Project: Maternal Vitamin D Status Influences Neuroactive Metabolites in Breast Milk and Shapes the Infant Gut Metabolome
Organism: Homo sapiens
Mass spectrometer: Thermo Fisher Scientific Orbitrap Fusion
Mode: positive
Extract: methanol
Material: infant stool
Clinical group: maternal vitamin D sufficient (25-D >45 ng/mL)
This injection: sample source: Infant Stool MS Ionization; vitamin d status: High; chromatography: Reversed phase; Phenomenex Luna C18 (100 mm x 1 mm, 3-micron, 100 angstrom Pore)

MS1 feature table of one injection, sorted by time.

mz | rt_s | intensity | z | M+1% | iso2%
382.043 | 109 | 5.3e4 | - | - | -
192.055 | 109 | 5.0e4 | - | - | -
116.034 | 109 | 4.1e4 | - | - | -
202.155 | 109 | 2.2e4 | - | - | -
148.067 | 109 | 1.0e5 | - | - | -
132.077 | 109 | 3.8e4 | - | - | -
130.055 | 109 | 2.9e4 | - | - | -
180.077 | 109 | 2.6e4 | - | - | -
148.053 | 110 | 6.6e4 | - | - | -
148.082 | 110 | 5.9e4 | - | - | -
184.077 | 110 | 4.9e4 | - | - | -
270.100 | 110 | 3.0e4 | - | - | -
149.057 | 111 | 1.4e5 | - | - | -
248.143 | 111 | 2.4e4 | - | - | -
490.176 | 112 | 1.4e5 | - | - | -
247.129 | 112 | 1.2e5 | - | - | -
280.995 | 112 | 1.1e5 | - | - | -
231.181 | 112 | 8.2e4 | - | - | -
146.081 | 112 | 3.9e4 | - | - | -
148.566 | 112 | 3.7e4 | - | - | -
200.044 | 112 | 3.5e4 | - | - | -
175.071 | 112 | 3.2e4 | - | - | -
199.084 | 112 | 2.7e4 | - | - | -
205.118 | 112 | 2.6e4 | - | - | -
147.557 | 112 | 3.4e4 | - | - | -
171.113 | 112 | 2.6e4 | - | - | -
415.053 | 113 | 5.1e4 | - | - | -
130.052 | 113 | 1.0e5 | - | - | -
148.048 | 113 | 7.0e4 | - | - | -
143.118 | 113 | 6.4e4 | - | - | -
148.068 | 113 | 4.8e4 | - | - | -
314.108 | 113 | 3.8e4 | - | - | -
173.545 | 113 | 3.3e4 | - | - | -
516.444 | 113 | 3.2e4 | - | - | -
566.229 | 113 | 2.6e4 | - | - | -
298.062 | 114 | 4.2e4 | 2 | 47 | -
414.045 | 114 | 3.9e4 | - | - | -
190.119 | 114 | 7.2e4 | - | - | -
252.108 | 114 | 5.8e4 | - | - | -
292.102 | 114 | 5.7e4 | - | - | -
130.047 | 114 | 5.6e4 | - | - | -
505.194 | 114 | 5.2e4 | 2 | 40 | -
282.087 | 114 | 5.1e4 | - | - | -
486.378 | 114 | 5.1e4 | 1 | 34 | -
148.039 | 114 | 4.4e4 | - | - | -
205.082 | 114 | 4.4e4 | - | - | -
494.164 | 114 | 4.0e4 | - | - | -
343.142 | 114 | 3.7e4 | 2 | 50 | -
198.097 | 114 | 3.3e4 | - | - | -
491.179 | 114 | 2.9e4 | - | - | -
208.030 | 114 | 2.9e4 | - | - | -
294.003 | 114 | 2.6e4 | - | - | -
200.092 | 114 | 2.4e4 | - | - | -
247.092 | 114 | 2.3e4 | - | - | -
267.082 | 114 | 2.3e4 | - | - | -
515.441 | 115 | 8.2e4 | - | - | -
219.134 | 115 | 5.2e4 | - | - | -
134.081 | 115 | 3.7e4 | - | - | -
145.624 | 115 | 3.5e4 | - | - | -
214.092 | 115 | 2.9e4 | - | - | -
146.140 | 115 | 9.0e4 | - | - | -
192.087 | 115 | 6.1e4 | - | - | -
228.098 | 115 | 3.0e4 | - | - | -
286.103 | 115 | 2.8e4 | - | - | -
310.589 | 115 | 2.4e4 | - | - | -
145.146 | 116 | 8.6e4 | - | - | -
280.103 | 116 | 1.3e5 | - | - | -
136.062 | 116 | 7.7e4 | - | - | -
144.102 | 116 | 5.6e4 | - | - | -
176.111 | 116 | 3.2e4 | - | - | -
456.079 | 116 | 2.5e4 | - | - | -
230.113 | 117 | 1.4e5 | - | - | -
217.129 | 117 | 6.3e4 | - | - | -
116.073 | 117 | 4.9e4 | - | - | -
311.116 | 117 | 4.8e4 | - | - | -
341.155 | 117 | 4.5e4 | - | - | -
337.160 | 117 | 4.0e4 | - | - | -
394.182 | 117 | 4.0e4 | - | - | -
424.192 | 117 | 3.4e4 | - | - | -
279.987 | 117 | 3.3e4 | - | - | -
212.569 | 117 | 3.2e4 | - | - | -
262.092 | 117 | 3.1e4 | - | - | -
355.135 | 117 | 3.0e4 | - | - | -
455.071 | 117 | 2.9e4 | - | - | -
145.118 | 117 | 2.8e4 | - | - | -
424.142 | 117 | 2.5e4 | - | - | -
128.110 | 117 | 2.5e4 | - | - | -
202.082 | 117 | 2.3e4 | - | - | -
150.055 | 118 | 4.5e4 | - | - | -
302.600 | 118 | 4.3e4 | - | - | -
213.087 | 118 | 2.6e4 | - | - | -
465.168 | 118 | 2.5e4 | - | - | -
318.166 | 118 | 2.5e4 | - | - | -
402.160 | 118 | 2.4e4 | - | - | -
322.022 | 118 | 2.4e4 | - | - | -
546.202 | 118 | 8.1e4 | 1 | 23 | -
160.097 | 118 | 7.7e4 | - | - | -
446.181 | 118 | 2.3e4 | - | - | -
168.066 | 119 | 1.6e5 | 1 | 10 | -
366.139 | 119 | 7.1e4 | - | - | -
126.055 | 119 | 5.6e4 | - | - | -
226.082 | 119 | 4.0e4 | - | - | -
406.132 | 119 | 3.1e4 | - | - | -
382.182 | 119 | 2.4e4 | - | - | -
144.066 | 119 | 1.6e5 | - | - | -
148.057 | 119 | 8.9e4 | - | - | -
176.092 | 120 | 1.3e5 | 1 | 9 | -
594.562 | 120 | 3.8e4 | - | - | -
127.039 | 121 | 9.2e4 | - | - | -
362.085 | 121 | 6.3e4 | 2 | 39 | -
633.306 | 121 | 3.6e4 | - | - | -
382.598 | 121 | 2.2e4 | - | - | -
608.238 | 121 | 1.3e5 | 1 | 26 | -
622.217 | 121 | 1.3e5 | - | - | -
578.228 | 121 | 1.3e5 | 1 | 23 | -
246.127 | 121 | 8.9e4 | - | - | -
167.570 | 121 | 7.4e4 | - | - | -
564.212 | 121 | 6.3e4 | - | - | -
230.096 | 121 | 3.9e4 | - | - | -
330.129 | 121 | 3.5e4 | - | - | -
234.097 | 121 | 2.4e4 | - | - | -
474.181 | 122 | 1.3e5 | 1 | 24 | -
351.158 | 122 | 1.1e5 | 1 | 15 | -
244.129 | 122 | 6.7e4 | - | - | -
230.139 | 122 | 6.2e4 | - | - | -
283.140 | 122 | 4.9e4 | - | - | -
594.224 | 122 | 4.9e4 | - | - | -
522.202 | 122 | 4.3e4 | - | - | -
226.119 | 122 | 3.4e4 | - | - | -
337.610 | 122 | 2.8e4 | - | - | -
369.351 | 122 | 2.5e4 | - | - | -
131.070 | 122 | 2.2e4 | - | - | -
492.302 | 122 | 2.2e4 | - | - | -
405.321 | 122 | 2.2e4 | - | - | -
501.228 | 122 | 5.9e4 | - | - | -
310.121 | 122 | 4.9e4 | - | - | -
176.083 | 122 | 4.5e4 | - | - | -
406.182 | 122 | 4.3e4 | - | - | -
312.155 | 122 | 2.7e4 | - | - | -
298.114 | 122 | 2.3e4 | - | - | -
214.082 | 123 | 8.3e4 | - | - | -
180.069 | 123 | 8.1e4 | - | - | -
307.186 | 123 | 6.1e4 | - | - | -
287.208 | 123 | 4.0e4 | - | - | -
339.176 | 123 | 1.6e5 | 1 | 15 | -
344.127 | 123 | 1.4e5 | 1 | 21 | -
163.060 | 123 | 1.4e5 | - | - | -
330.166 | 123 | 1.2e5 | - | - | -
189.160 | 123 | 8.6e4 | - | - | -
273.097 | 123 | 6.8e4 | - | - | -
246.181 | 123 | 6.1e4 | - | - | -
173.140 | 123 | 5.7e4 | - | - | -
121.067 | 123 | 5.7e4 | - | - | -
291.107 | 123 | 3.6e4 | - | - | -
239.052 | 123 | 3.6e4 | - | - | -
126.091 | 123 | 3.2e4 | - | - | -
255.086 | 123 | 2.5e4 | - | - | -
259.165 | 123 | 2.5e4 | - | - | -
217.071 | 123 | 2.3e4 | - | - | -
372.186 | 123 | 2.3e4 | - | - | -
145.050 | 124 | 1.2e5 | - | - | -
298.149 | 124 | 1.2e5 | - | - | -
162.076 | 124 | 1.1e5 | - | - | -
212.103 | 124 | 1.0e5 | - | - | -
635.238 | 124 | 1.0e5 | - | - | -
154.086 | 124 | 3.9e4 | - | - | -
374.612 | 124 | 2.4e4 | - | - | -
444.207 | 125 | 1.4e5 | 1 | 19 | -
292.085 | 125 | 5.5e4 | - | - | -
202.180 | 125 | 4.5e4 | - | - | -
215.175 | 125 | 3.2e4 | - | - | -
215.103 | 125 | 3.0e4 | - | - | -
233.149 | 125 | 2.6e4 | - | - | -
408.197 | 125 | 2.5e4 | - | - | -
438.208 | 125 | 2.2e4 | - | - | -
359.181 | 125 | 1.7e5 | 1 | 21 | -
103.054 | 125 | 1.6e5 | 1 | 10 | -
277.176 | 125 | 1.6e5 | - | - | -
226.603 | 125 | 1.3e5 | - | - | -
206.102 | 125 | 1.2e5 | - | - | -
534.238 | 125 | 1.1e5 | 1 | 25 | -
327.129 | 125 | 1.0e5 | - | - | -
508.399 | 125 | 7.8e4 | 1 | 37 | -
516.140 | 125 | 5.9e4 | - | - | -
530.207 | 125 | 4.3e4 | - | - | -
129.102 | 125 | 4.2e4 | - | - | -
294.118 | 125 | 3.8e4 | - | - | -
635.286 | 125 | 3.6e4 | - | - | -
485.260 | 125 | 3.4e4 | - | - | -
522.240 | 125 | 3.3e4 | - | - | -
205.598 | 125 | 3.1e4 | - | - | -
260.160 | 125 | 3.0e4 | - | - | -
120.102 | 125 | 3.0e4 | - | - | -
436.204 | 125 | 2.6e4 | - | - | -
604.243 | 125 | 2.5e4 | - | - | -
231.134 | 125 | 2.4e4 | - | - | -
243.072 | 125 | 2.2e4 | - | - | -
245.113 | 126 | 1.6e5 | - | - | -
452.199 | 126 | 1.1e5 | 1 | 18 | -
142.123 | 126 | 8.8e4 | - | - | -
621.308 | 126 | 5.8e4 | 1 | 32 | -
203.175 | 126 | 5.6e4 | - | - | -
455.186 | 126 | 4.0e4 | - | - | -
623.221 | 126 | 4.0e4 | - | - | -
415.187 | 126 | 3.7e4 | 2 | 54 | -
587.228 | 126 | 3.3e4 | - | - | -
354.099 | 126 | 2.9e4 | - | - | -
246.145 | 126 | 2.8e4 | - | - | -
363.086 | 126 | 2.3e4 | - | - | -
199.108 | 126 | 2.2e4 | - | - | -
208.118 | 126 | 1.1e5 | - | - | -
500.165 | 126 | 7.3e4 | 2 | 51 | -
354.088 | 126 | 5.5e4 | 2 | 39 | -
240.127 | 126 | 5.3e4 | - | - | -
420.197 | 126 | 4.8e4 | - | - | -
291.185 | 126 | 4.1e4 | - | - | -
346.102 | 126 | 3.6e4 | - | - | -
250.128 | 126 | 3.3e4 | - | - | -
188.128 | 126 | 3.2e4 | - | - | -
355.088 | 126 | 3.1e4 | - | - | -
269.161 | 126 | 3.0e4 | - | - | -
349.110 | 126 | 2.6e4 | - | - | -
247.135 | 126 | 2.5e4 | - | - | -
280.139 | 126 | 2.5e4 | - | - | -
466.215 | 126 | 2.4e4 | - | - | -
527.136 | 127 | 1.2e5 | 1 | 24 | -
542.092 | 127 | 8.9e4 | 1 | 31 | -
338.113 | 127 | 7.5e4 | 2 | 38 | -
508.154 | 127 | 3.3e4 | - | - | -
517.141 | 127 | 3.3e4 | - | - | -
516.642 | 127 | 3.0e4 | - | - | -
213.123 | 127 | 2.4e4 | - | - | -
256.079 | 128 | 1.7e5 | 2 | 23 | -
264.068 | 128 | 7.3e4 | - | - | -
346.111 | 128 | 7.0e4 | 2 | 45 | -
272.054 | 128 | 9.3e4 | - | - | -
265.000 | 128 | 6.3e4 | - | - | -
273.054 | 128 | 4.4e4 | - | - | -
140.082 | 128 | 2.9e4 | - | - | -
263.049 | 129 | 6.7e4 | - | - | -
247.074 | 129 | 2.7e4 | - | - | -
245.982 | 129 | 2.5e4 | - | - | -
366.624 | 129 | 5.8e4 | - | - | -
459.181 | 129 | 2.5e4 | - | - | -
249.045 | 129 | 2.4e4 | - | - | -
639.237 | 130 | 3.3e4 | - | - | -
110.009 | 130 | 2.5e4 | - | - | -
187.058 | 130 | 7.1e4 | - | - | -
371.326 | 130 | 6.9e4 | - | - | -
535.260 | 130 | 4.0e4 | - | - | -
189.073 | 130 | 3.7e4 | - | - | -
233.051 | 130 | 3.6e4 | - | - | -
135.028 | 130 | 3.5e4 | - | - | -
113.071 | 130 | 3.0e4 | - | - | -
157.080 | 130 | 2.3e4 | - | - | -
173.042 | 130 | 2.2e4 | - | - | -
353.155 | 130 | 2.2e4 | - | - | -
260.053 | 131 | 5.5e4 | - | - | -
221.095 | 131 | 4.3e4 | - | - | -
279.987 | 131 | 2.5e4 | - | - | -
371.328 | 131 | 8.2e4 | - | - | -
151.035 | 131 | 3.9e4 | - | - | -
112.087 | 131 | 2.3e4 | - | - | -
114.972 | 131 | 2.2e4 | - | - | -
117.102 | 132 | 5.8e4 | - | - | -
139.988 | 132 | 2.6e4 | - | - | -
181.071 | 132 | 2.5e4 | - | - | -
218.102 | 132 | 7.9e4 | - | - | -
406.132 | 133 | 2.9e4 | - | - | -
371.148 | 133 | 4.5e4 | - | - | -
191.077 | 133 | 3.0e4 | - | - | -
334.111 | 133 | 2.3e4 | - | - | -
152.054 | 135 | 1.2e5 | - | - | -
178.071 | 135 | 8.4e4 | - | - | -
104.053 | 136 | 1.5e5 | - | - | -
151.062 | 136 | 1.3e5 | 1 | 8 | -
249.108 | 136 | 1.3e5 | 1 | 12 | -
219.098 | 136 | 9.9e4 | - | - | -
393.297 | 136 | 6.6e4 | 1 | 27 | -
194.048 | 136 | 4.6e4 | - | - | -
134.035 | 136 | 3.9e4 | - | - | -
295.096 | 136 | 2.8e4 | - | - | -
106.086 | 136 | 3.1e4 | - | - | -
127.979 | 136 | 2.6e4 | - | - | -
128.951 | 137 | 5.1e4 | - | - | -
218.066 | 138 | 4.6e4 | - | - | -
228.084 | 138 | 3.1e4 | - | - | -
236.076 | 138 | 7.4e4 | - | - | -
181.071 | 140 | 2.4e4 | - | - | -
163.977 | 143 | 3.0e4 | - | - | -
238.038 | 147 | 1.6e5 | - | - | -
371.329 | 147 | 6.1e4 | - | - | -
427.192 | 147 | 5.7e4 | 1 | 17 | -
332.095 | 148 | 1.6e5 | - | - | -
405.059 | 148 | 3.5e4 | - | - | -
348.069 | 148 | 4.3e4 | - | - | -
619.218 | 149 | 3.2e4 | - | - | -
264.108 | 149 | 3.0e4 | - | - | -
457.166 | 150 | 1.4e5 | 1 | 18 | 34
333.098 | 150 | 2.4e4 | - | - | -
409.030 | 150 | 2.2e4 | - | - | -
255.064 | 151 | 3.3e4 | - | - | -
371.300 | 153 | 4.2e4 | - | - | -
149.961 | 154 | 2.6e4 | - | - | -
233.946 | 154 | 2.3e4 | - | - | -
201.984 | 155 | 5.3e4 | - | - | -
371.300 | 158 | 5.4e4 | 1 | 27 | -
170.042 | 158 | 2.3e4 | - | - | -
166.053 | 163 | 3.2e4 | - | - | -
129.055 | 164 | 1.4e5 | - | - | -
433.298 | 169 | 6.3e4 | - | - | -
161.096 | 170 | 4.4e4 | - | - | -
405.321 | 170 | 3.5e4 | - | - | -
149.045 | 170 | 1.5e5 | - | - | -
297.279 | 172 | 3.0e4 | - | - | -
164.948 | 172 | 2.8e4 | - | - | -
520.366 | 172 | 3.7e4 | - | - | -
104.053 | 173 | 1.5e5 | - | - | -
202.180 | 173 | 2.9e4 | - | - | -
286.969 | 174 | 2.2e4 | - | - | -
506.207 | 175 | 1.5e5 | 1 | 23 | -
471.170 | 175 | 1.4e5 | 1 | 21 | -
263.049 | 175 | 7.1e4 | 2 | 25 | -
522.202 | 175 | 6.3e4 | 1 | 23 | -
115.050 | 175 | 5.3e4 | - | - | -
527.137 | 175 | 4.4e4 | - | - | -
227.103 | 176 | 1.2e5 | - | - | -
636.233 | 176 | 9.8e4 | 1 | 32 | -
245.113 | 176 | 8.9e4 | 1 | 13 | -
256.079 | 176 | 6.6e4 | 2 | 23 | -
534.239 | 176 | 5.7e4 | - | - | -
500.165 | 176 | 3.2e4 | 2 | 53 | -
190.082 | 176 | 3.2e4 | - | - | -
239.052 | 176 | 2.4e4 | - | - | -
163.060 | 176 | 7.7e4 | - | - | -
516.140 | 176 | 7.0e4 | 2 | 44 | -
273.097 | 176 | 3.9e4 | - | - | -
111.044 | 176 | 3.7e4 | - | - | -
415.187 | 176 | 3.4e4 | 2 | 51 | -
387.310 | 176 | 2.6e4 | - | - | -
250.128 | 177 | 4.9e4 | - | - | -
137.060 | 177 | 2.9e4 | - | - | -
290.135 | 177 | 2.8e4 | - | - | -
174.076 | 177 | 1.2e5 | 1 | 8 | -
230.186 | 177 | 1.2e5 | 1 | 15 | -
371.329 | 177 | 7.7e4 | - | - | -
508.399 | 177 | 5.7e4 | 1 | 32 | -
264.068 | 177 | 5.5e4 | 2 | 29 | -
172.097 | 177 | 3.8e4 | - | - | -
219.134 | 177 | 3.7e4 | - | - | -
589.105 | 177 | 3.4e4 | - | - | -
578.228 | 177 | 2.6e4 | - | - | -
254.088 | 177 | 2.6e4 | - | - | -
508.154 | 177 | 2.3e4 | - | - | -
175.108 | 178 | 1.5e5 | 1 | 9 | -
626.264 | 178 | 1.1e5 | 1 | 28 | -
226.603 | 178 | 1.0e5 | - | - | -
282.120 | 178 | 8.8e4 | 1 | 15 | -
326.171 | 178 | 7.9e4 | 1 | 20 | -
103.054 | 178 | 7.9e4 | - | - | -
327.128 | 178 | 7.4e4 | 1 | 17 | -
172.060 | 178 | 5.6e4 | - | - | -
212.959 | 178 | 5.3e4 | - | - | -
452.199 | 178 | 5.1e4 | - | - | -
142.123 | 178 | 4.4e4 | - | - | -
512.166 | 178 | 4.0e4 | - | - | -
594.228 | 178 | 3.9e4 | - | - | -
245.077 | 178 | 3.7e4 | - | - | -
420.197 | 178 | 3.0e4 | - | - | -
205.598 | 178 | 2.6e4 | - | - | -
200.092 | 178 | 2.3e4 | - | - | -
247.129 | 178 | 9.4e4 | 1 | 16 | -
272.054 | 178 | 7.6e4 | - | - | -
542.092 | 178 | 7.1e4 | 1 | 29 | -
273.054 | 178 | 4.1e4 | 2 | 27 | -
229.118 | 178 | 2.8e4 | - | - | -
343.186 | 178 | 2.7e4 | - | - | -
517.141 | 178 | 2.5e4 | 2 | 47 | -
178.107 | 179 | 1.2e5 | - | - | -
635.238 | 179 | 6.5e4 | - | - | -
371.333 | 179 | 4.2e4 | - | - | -
240.127 | 179 | 2.6e4 | - | - | -
291.185 | 179 | 2.4e4 | - | - | -
233.150 | 180 | 2.9e4 | - | - | -
211.069 | 180 | 2.7e4 | - | - | -
260.160 | 180 | 2.2e4 | - | - | -
594.563 | 181 | 2.8e4 | - | - | -
203.175 | 181 | 2.8e4 | - | - | -
232.118 | 182 | 5.6e4 | - | - | -
177.087 | 183 | 4.4e4 | - | - | -
102.091 | 183 | 4.0e4 | - | - | -
188.092 | 183 | 1.2e5 | 1 | 10 | -
346.124 | 183 | 5.2e4 | 1 | 17 | -
169.036 | 183 | 5.1e4 | - | - | -
170.081 | 183 | 4.6e4 | - | - | -
146.027 | 183 | 2.3e4 | - | - | -
177.956 | 183 | 3.1e4 | - | - | -
192.033 | 184 | 1.0e5 | 1 | 8 | -
371.326 | 184 | 5.3e4 | - | - | -
371.301 | 184 | 4.6e4 | 1 | 26 | -
